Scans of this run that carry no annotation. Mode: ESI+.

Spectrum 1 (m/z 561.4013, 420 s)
100.873 | 10; 207.039 | 7; 258.913 | 8; 279.192 | 18; 303.194 | 8; 305.173 | 13; 309.144 | 7; 321.353 | 8; 390.021 | 8; 470.727 | 7; 471.976 | 7; 481.948 | 7; 484.963 | 10; 561.396 | 100

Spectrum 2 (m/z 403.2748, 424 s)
139.014 | 7; 156.115 | 6; 172.109 | 8; 209.138 | 8; 237.189 | 8; 275.128 | 8; 305.133 | 7; 317.682 | 9; 350.154 | 8; 359.225 | 11; 385.240 | 8; 400.339 | 7; 401.229 | 8; 403.273 | 100

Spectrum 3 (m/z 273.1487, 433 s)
54.064 | 8; 112.078 | 8; 135.079 | 10; 161.133 | 14; 163.118 | 9; 175.111 | 11; 177.130 | 8; 179.149 | 9; 225.183 | 27; 231.176 | 21; 255.174 | 15; 270.316 | 100; 271.318 | 38; 273.146 | 63

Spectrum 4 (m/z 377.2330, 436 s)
119.082 | 5; 167.015 | 5; 177.130 | 4; 179.115 | 4; 183.106 | 4; 223.132 | 4; 264.144 | 4; 272.207 | 5; 274.161 | 5; 279.190 | 12; 301.145 | 5; 329.330 | 5; 367.958 | 5; 377.233 | 100

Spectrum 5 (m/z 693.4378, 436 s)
192.114 | 4; 193.084 | 27; 232.149 | 4; 233.115 | 11; 273.147 | 13; 341.206 | 9; 342.217 | 4; 357.236 | 5; 358.212 | 4; 359.220 | 100; 360.225 | 23; 361.154 | 7; 377.236 | 4; 378.236 | 6

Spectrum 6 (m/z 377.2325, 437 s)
179.104 | 2; 203.189 | 3; 224.132 | 2; 249.088 | 5; 249.151 | 3; 249.181 | 2; 261.144 | 3; 277.216 | 3; 279.159 | 3; 279.198 | 6; 318.239 | 3; 375.200 | 3; 375.251 | 10; 377.232 | 100

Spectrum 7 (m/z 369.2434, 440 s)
91.021 | 4; 141.963 | 4; 149.108 | 6; 159.118 | 5; 160.051 | 4; 171.080 | 4; 196.947 | 4; 217.096 | 4; 222.164 | 4; 245.121 | 6; 283.210 | 4; 287.083 | 5; 350.269 | 8; 369.241 | 100

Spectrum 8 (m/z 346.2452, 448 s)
64.066 | 17; 125.099 | 21; 159.078 | 18; 189.132 | 21; 207.093 | 17; 219.100 | 22; 236.110 | 17; 267.235 | 24; 279.202 | 25; 287.158 | 16; 288.165 | 18; 339.784 | 26; 344.231 | 12; 346.242 | 100

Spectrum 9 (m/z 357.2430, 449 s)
157.116 | 4; 192.111 | 7; 193.084 | 6; 232.133 | 10; 233.112 | 7; 235.098 | 6; 264.130 | 5; 267.130 | 5; 273.145 | 5; 279.195 | 12; 285.135 | 6; 315.199 | 7; 355.282 | 6; 357.241 | 100

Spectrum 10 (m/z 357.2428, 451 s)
193.083 | 13; 233.114 | 14; 235.100 | 11; 253.119 | 21; 267.123 | 18; 272.175 | 10; 273.145 | 23; 280.198 | 10; 293.208 | 10; 348.777 | 10; 355.181 | 12; 355.228 | 14; 355.277 | 16; 357.238 | 100

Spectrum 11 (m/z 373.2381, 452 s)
245.151 | 85; 246.156 | 22; 285.181 | 11; 286.190 | 95; 287.199 | 15; 293.209 | 100; 294.211 | 16; 303.195 | 21; 327.189 | 84; 328.201 | 16; 355.229 | 13; 370.254 | 11; 371.159 | 11; 373.236 | 71

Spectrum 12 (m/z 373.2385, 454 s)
209.112 | 12; 237.166 | 9; 245.152 | 30; 246.154 | 8; 248.125 | 8; 286.189 | 32; 293.209 | 24; 315.193 | 14; 327.193 | 100; 328.195 | 24; 331.194 | 10; 344.200 | 13; 355.225 | 19; 373.233 | 88

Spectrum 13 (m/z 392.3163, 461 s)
161.095 | 10; 164.106 | 14; 181.168 | 8; 192.133 | 10; 221.177 | 44; 222.181 | 12; 223.179 | 9; 236.161 | 15; 250.178 | 41; 293.171 | 10; 293.210 | 23; 374.271 | 10; 374.306 | 32; 392.314 | 100

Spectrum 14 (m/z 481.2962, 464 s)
295.093 | 35; 312.096 | 30; 313.107 | 55; 350.149 | 46; 351.156 | 87; 367.153 | 30; 368.161 | 76; 369.166 | 100; 370.171 | 36; 407.220 | 80; 408.220 | 24; 424.224 | 34; 425.227 | 42; 481.293 | 46

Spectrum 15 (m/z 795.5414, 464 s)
235.130 | 41; 313.106 | 22; 337.237 | 73; 339.106 | 15; 350.145 | 17; 351.154 | 14; 352.152 | 12; 368.152 | 27; 369.163 | 22; 425.224 | 15; 448.297 | 14; 449.292 | 13; 481.290 | 100; 482.290 | 17

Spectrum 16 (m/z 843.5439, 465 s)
149.100 | 12; 219.095 | 18; 259.131 | 12; 275.145 | 11; 324.168 | 12; 361.228 | 11; 368.153 | 11; 369.170 | 12; 385.233 | 100; 386.237 | 32; 387.240 | 21; 408.226 | 11; 481.288 | 24; 483.296 | 18

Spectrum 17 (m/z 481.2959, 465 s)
295.095 | 38; 313.107 | 63; 350.150 | 52; 351.158 | 85; 367.152 | 47; 368.161 | 99; 369.168 | 100; 370.173 | 43; 407.221 | 98; 408.224 | 44; 424.223 | 70; 425.228 | 61; 448.293 | 27; 481.292 | 40

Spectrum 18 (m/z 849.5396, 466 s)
209.085 | 9; 262.179 | 43; 263.184 | 9; 309.128 | 8; 367.149 | 8; 374.296 | 10; 390.253 | 8; 391.244 | 14; 392.314 | 100; 393.317 | 33; 394.315 | 8; 395.330 | 8; 815.526 | 7; 849.533 | 19

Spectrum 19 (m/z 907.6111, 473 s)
255.984 | 4; 296.102 | 7; 297.112 | 11; 351.158 | 22; 352.164 | 18; 353.171 | 20; 354.174 | 13; 408.228 | 39; 409.233 | 20; 410.233 | 9; 465.299 | 100; 466.300 | 28; 467.303 | 5; 907.609 | 8

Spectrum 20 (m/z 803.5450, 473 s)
193.084 | 36; 193.112 | 18; 273.193 | 16; 296.107 | 16; 297.111 | 36; 351.158 | 29; 352.163 | 17; 353.173 | 20; 359.257 | 15; 361.235 | 100; 408.227 | 59; 424.208 | 16; 465.298 | 73; 466.304 | 26

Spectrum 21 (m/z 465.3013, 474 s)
281.056 | 3; 295.093 | 9; 296.103 | 6; 297.112 | 11; 323.166 | 3; 351.155 | 13; 352.165 | 15; 353.175 | 24; 354.175 | 7; 408.227 | 45; 409.236 | 36; 410.237 | 15; 411.245 | 3; 465.298 | 100

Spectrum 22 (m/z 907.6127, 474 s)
295.090 | 5; 296.101 | 4; 297.111 | 16; 298.117 | 5; 351.157 | 14; 352.167 | 19; 353.173 | 31; 354.179 | 7; 408.228 | 32; 409.236 | 13; 410.238 | 6; 465.300 | 100; 466.301 | 27; 467.305 | 7

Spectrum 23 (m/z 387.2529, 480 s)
219.098 | 12; 220.150 | 20; 259.166 | 37; 275.157 | 12; 277.185 | 13; 299.191 | 12; 300.208 | 50; 301.211 | 16; 302.220 | 14; 341.208 | 81; 369.239 | 23; 370.238 | 13; 385.238 | 19; 387.251 | 100

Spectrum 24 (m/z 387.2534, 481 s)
220.146 | 17; 221.114 | 100; 235.144 | 14; 259.167 | 19; 260.132 | 13; 263.164 | 13; 299.158 | 13; 300.205 | 22; 341.208 | 58; 342.214 | 18; 353.243 | 49; 369.238 | 32; 384.264 | 22; 387.252 | 63

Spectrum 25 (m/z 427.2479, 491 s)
121.102 | 7; 167.105 | 7; 170.079 | 8; 215.112 | 8; 217.196 | 6; 226.951 | 9; 288.919 | 7; 315.118 | 10; 345.243 | 8; 351.251 | 10; 353.263 | 7; 363.250 | 10; 409.313 | 7; 427.245 | 100

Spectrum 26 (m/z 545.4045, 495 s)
120.986 | 8; 222.965 | 8; 292.167 | 9; 305.133 | 9; 319.113 | 8; 323.173 | 8; 345.310 | 12; 371.167 | 8; 389.243 | 9; 425.307 | 8; 445.330 | 10; 501.182 | 9; 542.423 | 9; 545.402 | 100

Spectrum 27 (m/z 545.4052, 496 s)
230.995 | 13; 263.064 | 9; 263.127 | 12; 276.950 | 9; 283.202 | 8; 286.315 | 10; 309.141 | 9; 335.233 | 10; 387.161 | 9; 482.145 | 9; 511.335 | 9; 515.375 | 10; 542.174 | 12; 545.402 | 100

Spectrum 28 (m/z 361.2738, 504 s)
158.965 | 6; 159.121 | 5; 203.143 | 6; 204.103 | 4; 231.170 | 5; 232.074 | 7; 234.156 | 5; 235.131 | 7; 250.085 | 17; 251.088 | 5; 275.162 | 10; 299.203 | 6; 305.256 | 4; 361.271 | 100

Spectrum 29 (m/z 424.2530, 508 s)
140.089 | 51; 149.023 | 40; 156.038 | 35; 163.006 | 40; 220.936 | 53; 257.078 | 61; 258.159 | 63; 271.124 | 37; 288.919 | 42; 301.145 | 100; 363.245 | 67; 380.241 | 37; 393.282 | 38; 421.299 | 36

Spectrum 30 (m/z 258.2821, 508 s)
117.071 | 10; 121.104 | 8; 135.116 | 13; 137.134 | 8; 144.093 | 8; 159.087 | 9; 163.148 | 8; 170.988 | 9; 193.989 | 8; 226.182 | 9; 251.126 | 8; 256.266 | 14; 256.298 | 8; 258.279 | 100

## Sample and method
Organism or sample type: Cyanobacteria
MS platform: maXis
Preparation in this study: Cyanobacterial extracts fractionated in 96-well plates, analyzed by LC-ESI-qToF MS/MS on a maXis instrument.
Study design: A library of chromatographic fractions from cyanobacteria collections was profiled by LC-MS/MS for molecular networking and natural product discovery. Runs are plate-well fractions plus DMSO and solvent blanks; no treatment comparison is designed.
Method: LC-ESI-qToF MS/MS, maXis
Data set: Cyanobacteria
Repository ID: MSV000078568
